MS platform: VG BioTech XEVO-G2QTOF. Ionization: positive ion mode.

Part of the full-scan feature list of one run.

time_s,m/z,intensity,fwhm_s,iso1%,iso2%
160,165.040,5.9e1,2,-,-
161,79.054,1.2e2,2,-,-
161,90.040,1.2e2,2,-,-
161,163.039,3.6e3,3,-,-
161,145.028,1.7e3,2,-,-
161,117.033,1.1e3,3,11,-
161,89.038,6.8e2,4,-,-
161,118.034,9.6e1,6,-,-
162,135.043,1.1e3,3,15,-
163,107.048,1.1e2,2,-,-
164,146.032,9.9e1,3,-,-
164,77.039,4.3e1,6,-,-
167,163.036,1.7e2,4,-,-
169,117.031,7.9e1,3,-,-
170,135.047,1.1e2,2,-,-
171,145.024,9.7e1,1,-,-
176,774.205,2.1e2,2,-,-
176,129.050,4.2e1,1,-,-
176,627.161,1.6e2,3,-,-
176,773.212,4.7e2,4,56,-
176,611.155,5.5e1,2,-,-
176,303.051,8.5e2,2,24,-
176,466.100,2.0e2,2,-,-
176,129.059,3.4e1,1,-,-
177,628.154,7.9e1,2,-,-
177,465.103,6.8e2,2,-,-
177,773.243,8.5e1,1,-,-
177,304.063,1.2e2,1,-,-
177,627.149,1.2e2,1,-,-
178,466.122,7.8e1,2,-,-
178,627.126,4.2e1,2,-,-
178,465.102,1.7e2,1,-,-
182,611.152,2.8e2,4,-,-
182,613.161,5.5e1,1,-,-
182,287.056,2.7e3,3,-,-
182,449.106,2.2e3,3,25,-
182,757.221,1.3e3,4,30,-
182,595.166,2.2e2,4,-,-
182,758.200,1.3e2,3,-,-
182,612.146,1.1e2,3,-,-
183,595.150,2.2e2,3,-,-
183,759.259,4.6e1,3,-,-
184,129.054,1.0e2,4,-,-
184,596.174,2.7e1,5,-,-
185,288.063,1.4e2,2,-,-
188,450.122,2.7e2,1,-,-
189,451.105,1.2e2,1,-,-
189,287.055,2.4e3,3,17,-
189,449.107,2.1e3,3,-,-
189,611.165,6.4e2,2,27,-
189,450.116,4.7e2,1,-,-
189,757.219,1.4e3,3,29,9
189,758.218,7.1e2,2,18,5
189,611.154,6.9e2,1,26,-
189,595.139,6.3e1,2,-,-
190,289.065,8.6e1,1,-,-
190,595.166,2.2e2,3,-,-
190,611.149,2.3e2,1,-,-
193,177.055,3.3e2,1,-,-
210,236.187,7.8e1,1,-,-
211,86.097,6.5e2,3,10,-
211,235.180,1.1e3,3,-,-
215,86.099,1.5e2,2,-,-
235,129.056,1.7e2,4,-,-
235,613.156,5.1e1,3,-,-
236,303.050,6.3e3,4,18,2
236,611.161,1.2e3,4,-,-
236,147.064,9.6e1,4,-,-
236,612.139,6.0e1,4,-,-
236,71.051,5.3e1,4,-,-
236,465.105,9.5e2,4,26,-
236,612.172,4.1e2,4,34,-
236,85.029,6.9e1,4,-,-
237,85.026,6.7e1,2,-,-
246,287.056,2.5e3,3,-,-
246,595.173,2.4e2,2,-,-
246,129.054,8.6e1,3,-,-
247,450.109,5.7e1,2,-,-
247,449.116,3.1e2,2,-,-
248,596.172,5.6e1,3,-,-
251,287.055,6.7e3,3,17,1
251,595.167,1.0e3,3,26,-
251,129.055,2.2e2,3,-,-
251,85.027,1.7e2,3,-,-
252,449.107,8.9e2,4,12,11
253,145.048,6.5e1,3,-,-
255,288.059,1.7e2,2,-,-
276,609.295,1.5e2,1,-,-
277,591.296,5.8e1,2,-,-
278,590.279,2.3e2,1,-,-
292,175.150,8.7e1,1,-,-
292,211.167,2.3e2,3,-,-
292,193.161,2.1e2,3,-,-
292,175.154,5.6e1,3,-,-
293,211.171,2.8e2,5,-,-
298,792.330,1.6e2,1,-,-
298,793.350,4.2e1,1,-,-
298,811.359,2.7e2,1,-,-
298,145.055,5.4e1,1,-,-
298,274.101,4.1e1,1,-,-
298,811.339,3.2e2,2,-,-
299,810.346,6.3e2,3,-,-
299,812.358,1.3e2,3,43,-
299,792.314,8.5e1,2,-,-
301,753.352,6.3e1,2,-,-
302,753.325,2.6e2,1,-,-
314,169.081,8.7e1,1,-,-
314,422.201,3.9e2,3,-,-
314,610.285,8.1e1,2,-,-
314,590.290,2.5e2,1,-,-
315,169.086,3.0e2,2,-,-
315,122.027,2.7e2,3,-,-
315,609.293,2.2e2,4,-,-
315,592.295,5.4e1,2,-,-
318,794.356,1.7e3,1,45,-
318,776.337,4.7e2,1,-,-
319,145.058,1.6e2,3,-,-
319,179.047,7.6e1,1,-,-
321,251.075,7.3e1,1,-,-
321,251.063,5.5e1,2,-,-
322,217.077,1.3e2,3,-,-
322,737.340,1.2e3,2,-,-
322,217.082,2.4e2,1,-,-
322,737.329,1.9e3,3,-,-
322,739.333,4.8e2,2,-,-
322,719.326,4.6e2,3,-,-
322,720.340,2.4e2,1,33,-
322,740.347,7.7e1,2,-,-
322,88.035,4.1e1,2,-,-
323,122.030,8.9e1,1,-,-
324,169.090,6.1e1,4,-,-
329,169.082,5.3e1,3,-,-
334,125.095,5.9e1,5,-,-
338,123.081,1.2e2,6,-,-
343,125.096,6.7e1,3,-,-
351,433.240,4.8e1,5,-,-
352,169.085,1.4e3,6,13,-
352,567.227,1.1e3,6,29,-
352,123.080,3.0e2,5,-,-
352,125.097,2.0e2,6,-,-
354,568.213,1.5e2,4,-,-
354,531.201,7.3e1,4,-,-
355,265.159,9.6e1,5,-,-
355,569.245,3.4e1,3,-,-
356,549.211,6.6e1,3,-,-
376,125.103,8.6e1,5,-,-
413,469.263,2.7e2,5,-,-
414,433.241,3.8e2,4,-,-
414,169.087,1.6e2,6,-,-
547,111.022,4.5e1,3,-,-
687,97.967,8.8e1,7,-,-
714,339.340,2.7e2,2,-,-
714,338.342,8.9e2,5,-,-
723,97.969,7.8e1,8,-,-
727,141.957,7.6e1,10,-,-
744,97.967,5.6e1,7,-,-
746,141.956,1.2e2,7,-,-
755,141.954,5.4e1,11,-,-
760,97.966,4.1e1,5,-,-
788,141.955,3.9e1,6,-,-
796,97.969,7.3e1,3,-,-
827,97.968,2.5e1,3,-,-
